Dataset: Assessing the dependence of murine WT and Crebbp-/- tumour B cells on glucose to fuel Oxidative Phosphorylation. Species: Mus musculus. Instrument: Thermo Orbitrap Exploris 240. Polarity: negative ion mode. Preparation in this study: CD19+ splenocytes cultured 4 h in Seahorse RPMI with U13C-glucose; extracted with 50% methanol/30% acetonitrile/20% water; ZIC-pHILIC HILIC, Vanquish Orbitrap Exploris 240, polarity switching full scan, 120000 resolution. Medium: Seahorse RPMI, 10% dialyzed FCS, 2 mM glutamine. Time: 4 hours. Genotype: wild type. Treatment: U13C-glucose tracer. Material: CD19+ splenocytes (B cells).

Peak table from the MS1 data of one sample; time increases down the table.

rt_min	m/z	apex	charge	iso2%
2.59	252.135	2.1e5	-	-
2.59	225.077	2.0e5	-	-
2.59	325.156	1.9e5	1	-
2.59	265.148	1.8e5	-	-
2.59	182.989	1.3e5	-	-
2.59	153.992	9.6e4	-	-
2.59	166.059	7.9e4	-	-
2.59	262.145	7.7e4	-	-
2.59	317.139	6.9e4	-	-
2.59	166.994	6.7e4	-	-
2.59	190.016	5.9e4	-	-
2.59	221.082	4.9e4	-	-
2.59	196.062	4.2e4	-	-
2.61	436.283	3.9e5	-	-
2.61	452.278	3.9e5	-	-
2.61	464.315	2.6e5	-	-
2.61	254.103	2.1e5	-	-
2.61	435.252	2.1e5	-	-
2.61	71.014	2.0e5	-	-
2.61	463.283	1.7e5	-	-
2.61	197.082	1.6e5	-	-
2.61	193.051	1.6e5	-	-
2.61	239.093	1.3e5	-	-
2.61	307.166	1.2e5	-	-
2.61	213.113	1.2e5	-	-
2.61	211.098	1.1e5	-	-
2.61	227.129	9.7e4	-	-
2.61	215.129	8.2e4	-	-
2.61	270.098	7.1e4	-	-
2.61	141.021	6.0e4	-	-
2.61	255.088	5.2e4	-	-
2.61	181.051	4.5e4	-	-
2.61	195.103	3.8e4	-	-
2.61	207.114	3.5e4	-	-
2.62	73.030	6.7e5	-	-
2.62	171.103	5.3e5	1	-
2.62	199.098	5.3e5	-	-
2.62	135.045	5.0e5	-	-
2.62	113.061	5.0e5	-	-
2.62	129.056	4.8e5	-	-
2.62	209.045	4.7e5	-	-
2.62	224.093	4.2e5	-	-
2.62	99.045	3.5e5	-	-
2.62	199.061	3.4e5	-	-
2.62	169.087	3.2e5	-	-
2.62	143.035	2.9e5	-	-
2.62	173.046	2.9e5	-	-
2.62	187.097	2.8e5	-	-
2.62	205.051	2.8e5	-	-
2.62	223.109	2.7e5	-	-
2.62	187.061	2.7e5	-	-
2.62	260.129	2.7e5	-	-
2.62	201.077	2.4e5	-	-
2.62	215.092	2.4e5	-	-
2.62	187.134	2.4e5	-	-
2.62	197.155	2.2e5	-	-
2.62	213.077	2.2e5	-	-
2.62	599.320	2.2e5	-	-
2.62	344.150	2.1e5	-	-
2.62	177.056	2.1e5	-	-
2.62	243.087	2.0e5	-	-
2.62	211.061	2.0e5	-	-
2.62	127.076	1.9e5	-	-
2.62	397.198	1.8e5	-	-
2.62	165.056	1.8e5	-	-
2.62	94.030	1.8e5	-	-
2.62	185.046	1.7e5	-	-
2.62	149.061	1.6e5	-	-
2.62	168.067	1.6e5	-	-
2.62	159.066	1.6e5	-	-
2.62	326.124	1.6e5	-	-
2.62	169.123	1.5e5	-	-
2.62	155.071	1.5e5	-	-
2.62	99.009	1.4e5	-	-
2.62	317.124	1.4e5	-	-
2.62	311.162	1.4e5	-	-
2.62	201.113	1.3e5	-	-
2.62	113.036	1.3e5	-	-
2.62	167.071	1.3e5	-	-
2.62	113.024	1.3e5	-	-
2.62	166.051	1.3e5	-	-
2.62	173.082	1.2e5	-	-
2.62	298.130	1.2e5	-	-
2.62	195.066	1.2e5	-	-
2.62	241.108	1.2e5	-	-
2.62	222.041	1.1e5	-	-
2.62	196.098	1.1e5	-	-
2.62	152.986	1.1e5	-	-
2.62	229.108	1.0e5	-	-
2.62	203.056	9.7e4	-	-
2.62	72.009	9.3e4	-	-
2.62	145.963	9.2e4	-	-
2.62	141.056	9.1e4	-	-
2.62	168.030	8.5e4	-	-
2.62	153.072	8.5e4	-	-
2.62	191.071	8.4e4	-	-
2.62	181.087	8.4e4	-	-
2.62	166.058	8.0e4	-	-
2.62	229.072	7.7e4	-	-
2.62	160.015	7.1e4	-	-
2.64	98.025	4.7e5	-	-
2.64	205.064	4.2e5	-	-
2.64	240.104	3.4e5	-	-
2.64	133.992	3.4e5	-	-
2.64	448.364	3.3e5	-	-
2.64	357.062	2.9e5	-	-
2.64	468.239	2.5e5	-	-
2.64	170.082	2.1e5	-	-
2.64	481.750	1.9e5	-	-
2.64	155.035	1.6e5	-	-
2.64	165.021	1.6e5	-	-
2.64	600.242	1.5e5	-	-
2.64	156.067	1.3e5	-	-
2.64	136.991	1.2e5	-	-
2.64	127.040	9.1e4	-	-
2.64	169.051	7.5e4	-	-
2.64	198.077	6.8e4	-	-
2.64	133.051	5.9e4	-	-
2.64	347.150	5.9e4	-	-
2.64	298.047	5.7e4	-	-
2.64	243.160	5.4e4	-	-
2.64	116.035	4.8e4	-	-
2.65	503.207	7.6e4	-	-
2.65	211.010	6.2e4	-	-
2.65	267.065	6.2e4	-	-
2.67	372.126	2.0e5	-	-
2.67	245.057	9.7e4	-	-
2.67	108.020	5.9e4	-	-
2.67	286.010	5.1e4	-	-
2.67	627.240	4.4e4	-	-
2.67	180.005	4.1e4	-	-
2.67	223.075	3.9e4	-	-
2.68	165.058	1.1e5	-	-
2.68	224.028	4.8e4	-	-
2.68	394.108	4.5e4	-	-
2.68	268.060	3.8e4	-	-
2.68	285.271	3.4e4	-	-
2.70	357.047	2.4e5	-	-
2.70	454.317	8.3e4	1	-
2.70	168.999	3.8e4	-	-
2.70	225.044	3.7e4	-	-
2.70	235.170	3.5e4	-	-
2.72	149.108	6.4e5	-	-
2.72	178.054	4.7e4	-	-
2.73	254.698	6.3e4	-	-
2.73	501.665	5.9e4	-	-
2.75	165.021	1.0e5	-	-
2.78	632.256	1.2e5	1	-
2.78	154.051	3.3e4	-	-
2.81	166.061	3.7e4	-	-
2.82	395.090	4.8e4	-	-
2.84	505.151	4.6e4	-	-
2.84	207.066	4.5e4	-	-
2.84	207.050	3.6e4	-	-
2.85	426.286	1.5e5	1	-
2.85	90.019	1.2e5	-	-
2.85	111.045	3.6e4	-	-
2.87	188.939	3.6e4	-	-
2.90	165.021	9.3e4	-	-
2.92	211.170	3.7e4	-	-
2.93	389.139	3.4e4	-	-
2.95	218.103	6.9e5	1	-
2.95	134.061	7.5e4	-	-
2.95	159.030	3.9e4	-	-
2.95	356.101	3.3e4	-	-
2.97	284.941	5.8e4	-	-
2.97	330.086	4.0e4	-	-
2.97	281.099	3.2e4	-	-
2.98	322.064	2.0e5	-	-
2.98	112.972	7.5e4	-	-
2.98	300.019	5.5e4	-	-
3.00	159.066	3.2e5	-	-
3.00	493.186	6.5e4	-	-
3.00	527.133	4.4e4	-	-
3.00	332.065	4.3e4	-	-
3.00	533.151	3.2e4	-	-
3.01	239.202	3.4e4	-	-
3.04	165.058	1.0e5	-	-
3.07	312.011	7.2e4	-	-
3.09	166.013	3.4e4	-	-
3.11	166.050	6.0e4	-	-
3.14	134.047	1.1e5	-	-
3.14	356.029	7.2e4	-	-
3.14	461.967	3.5e4	-	-
3.15	377.106	2.6e5	1	10
3.15	339.983	1.5e5	-	-
3.15	355.061	7.8e4	-	-
3.15	417.960	6.2e4	-	-
3.15	167.017	5.7e4	-	-
3.15	588.194	4.4e4	-	-
3.17	188.000	1.5e5	-	-
3.17	106.981	4.5e4	-	-
3.18	79.958	1.1e5	-	-
3.18	166.014	5.5e4	-	-
3.20	165.058	1.1e5	1	-
3.20	168.022	5.8e4	-	-
3.23	166.050	5.9e4	-	-
3.23	350.095	3.5e4	-	-
3.25	106.041	1.2e5	-	-
3.28	432.024	3.3e4	-	-
